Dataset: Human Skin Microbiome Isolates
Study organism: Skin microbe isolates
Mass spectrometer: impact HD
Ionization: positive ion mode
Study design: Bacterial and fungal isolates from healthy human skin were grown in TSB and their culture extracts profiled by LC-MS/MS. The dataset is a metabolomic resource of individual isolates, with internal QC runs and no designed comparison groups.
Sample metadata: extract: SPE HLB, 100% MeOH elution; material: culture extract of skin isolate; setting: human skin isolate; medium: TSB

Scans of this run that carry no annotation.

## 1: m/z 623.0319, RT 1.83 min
SMALL (≤ 20 %) | 331.9444, 413.9703, 415.9666
LARGE (> 20 %) | 393.9636, 455.9833, 475.9891, 477.9850, 540.0037, 558.0148, 623.0320

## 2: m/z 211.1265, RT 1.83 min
SMALL (≤ 20 %) | 122.9991, 155.1324
LARGE (> 20 %) | 70.0316, 86.0653, 98.0312, 114.0635, 138.1031, 154.0505, 183.1288, 211.1267

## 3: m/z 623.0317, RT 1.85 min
SMALL (≤ 20 %) | 331.9439, 413.9700, 415.9659
LARGE (> 20 %) | 393.9634, 455.9829, 475.9889, 477.9857, 540.0040, 558.0143, 623.0315

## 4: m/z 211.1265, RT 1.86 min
LARGE (> 20 %) | 70.0317, 86.0657, 92.9899, 98.0313, 114.0638, 122.9966, 138.1037, 154.0517, 183.1283, 211.1252

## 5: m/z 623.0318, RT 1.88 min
SMALL (≤ 20 %) | 331.9437, 413.9707, 415.9670
LARGE (> 20 %) | 393.9634, 455.9825, 475.9909, 477.9858, 540.0040, 558.0149, 623.0315

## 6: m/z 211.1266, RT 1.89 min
SMALL (≤ 20 %) | 112.0008
LARGE (> 20 %) | 70.0316, 92.9910, 98.0307, 114.0638, 138.1033, 154.0504, 155.1315, 183.1288, 211.1267

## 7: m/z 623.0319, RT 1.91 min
SMALL (≤ 20 %) | 331.9446, 413.9713, 415.9661
LARGE (> 20 %) | 393.9636, 455.9816, 475.9891, 477.9861, 540.0038, 558.0145, 623.0314

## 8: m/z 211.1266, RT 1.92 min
SMALL (≤ 20 %) | 122.9973
LARGE (> 20 %) | 70.0312, 86.0653, 98.0308, 114.0641, 134.9993, 138.1033, 154.0507, 183.1288, 211.1268

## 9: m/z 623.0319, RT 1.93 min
SMALL (≤ 20 %) | 331.9441, 413.9712, 415.9661, 455.9832
LARGE (> 20 %) | 393.9627, 475.9884, 477.9851, 540.0039, 558.0147, 623.0314

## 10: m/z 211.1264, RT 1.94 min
SMALL (≤ 20 %) | 153.0423
LARGE (> 20 %) | 70.0321, 92.9904, 98.0304, 114.0640, 138.1035, 154.0505, 155.1334, 183.1286, 211.1264

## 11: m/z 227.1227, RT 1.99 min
LARGE (> 20 %) | 86.0286, 114.0284, 114.0639, 125.0454, 134.9995, 136.0871, 170.0469, 181.0770, 199.1248, 227.1222

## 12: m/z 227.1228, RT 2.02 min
LARGE (> 20 %) | 86.0289, 86.0652, 114.0279, 114.0638, 125.0447, 134.9987, 136.0872, 170.0485, 199.1253, 227.1228

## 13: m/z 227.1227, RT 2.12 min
LARGE (> 20 %) | 86.0293, 86.0652, 114.0281, 114.0640, 125.0455, 136.0875, 170.0476, 181.0760, 199.1263, 227.1222

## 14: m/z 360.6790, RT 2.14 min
SMALL (≤ 20 %) | 84.0489, 289.1441, 337.1391
LARGE (> 20 %) | 86.0648, 110.0438, 116.0442, 129.0763, 156.0538, 176.0973, 226.1006

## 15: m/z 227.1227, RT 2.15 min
LARGE (> 20 %) | 86.0291, 114.0279, 114.0642, 125.0454, 136.0869, 153.1154, 170.0473, 181.0765, 199.1249, 227.1218

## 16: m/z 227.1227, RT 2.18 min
LARGE (> 20 %) | 86.0289, 86.0653, 114.0284, 114.0640, 125.0451, 136.0875, 137.0826, 153.1156, 170.0478, 227.1221

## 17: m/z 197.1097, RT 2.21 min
SMALL (≤ 20 %) | 116.9594, 150.9474, 153.0448
LARGE (> 20 %) | 70.0316, 98.0307, 98.9459, 124.0863, 154.0504, 169.1112, 197.1096

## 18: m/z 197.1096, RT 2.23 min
SMALL (≤ 20 %) | 72.0470, 132.9321
LARGE (> 20 %) | 70.0314, 98.0303, 98.9453, 124.0863, 153.0423, 154.0508, 169.1115, 197.1104

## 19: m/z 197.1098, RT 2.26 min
SMALL (≤ 20 %) | 132.9322, 150.9458
LARGE (> 20 %) | 70.0324, 72.0466, 98.0309, 98.9452, 124.0861, 154.0518, 169.1118, 197.1095

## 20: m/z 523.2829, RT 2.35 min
LARGE (> 20 %) | 86.0287, 127.0611, 129.0768, 153.0793, 171.0564, 210.1072, 238.1019, 420.2541, 495.2903, 523.2832

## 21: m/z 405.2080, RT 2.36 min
SMALL (≤ 20 %) | 115.0597, 127.0611, 143.0577, 155.0579
LARGE (> 20 %) | 70.0314, 84.0499, 86.0293, 129.0777, 171.0554, 240.1179

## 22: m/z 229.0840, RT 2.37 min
SMALL (≤ 20 %) | 70.0320, 124.9922, 134.9994, 143.0488, 153.0793, 158.0735, 182.0804
LARGE (> 20 %) | 125.0450, 181.0763, 183.0716

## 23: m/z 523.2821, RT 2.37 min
LARGE (> 20 %) | 70.0318, 127.0611, 129.0766, 155.0591, 171.0553, 189.0677, 210.1061, 238.1024, 495.2884, 523.2833

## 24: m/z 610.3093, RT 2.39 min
LARGE (> 20 %) | 70.0319, 86.0291, 115.0597, 127.0617, 129.0766, 155.0587, 171.0552, 189.0677, 286.1269, 610.3152

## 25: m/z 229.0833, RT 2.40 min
SMALL (≤ 20 %) | 70.0316, 124.9934, 126.0478, 134.9983, 153.0780, 182.0770, 184.0754
LARGE (> 20 %) | 125.0453, 181.0770, 183.0718

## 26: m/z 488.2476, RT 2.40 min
LARGE (> 20 %) | 70.0319, 86.0292, 120.0543, 127.0609, 129.0767, 143.0573, 147.0533, 155.0584, 171.0549, 183.1291

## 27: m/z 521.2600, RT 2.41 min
LARGE (> 20 %) | 70.0319, 86.0291, 115.0600, 127.0621, 129.0776, 143.0942, 155.0591, 171.0553, 183.1295, 260.1110

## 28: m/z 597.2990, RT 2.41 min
LARGE (> 20 %) | 70.0314, 86.0294, 115.0596, 127.0612, 129.0766, 155.0589, 171.0554, 189.0676, 226.1015, 268.1176

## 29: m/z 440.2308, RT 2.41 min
LARGE (> 20 %) | 70.0324, 86.0291, 86.0662, 115.0597, 127.0609, 129.0773, 155.0587, 171.0552, 183.1287, 189.0659

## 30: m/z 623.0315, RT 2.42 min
SMALL (≤ 20 %) | 331.9445, 413.9710, 415.9665
LARGE (> 20 %) | 393.9641, 455.9829, 475.9895, 477.9846, 540.0039, 558.0145, 623.0313
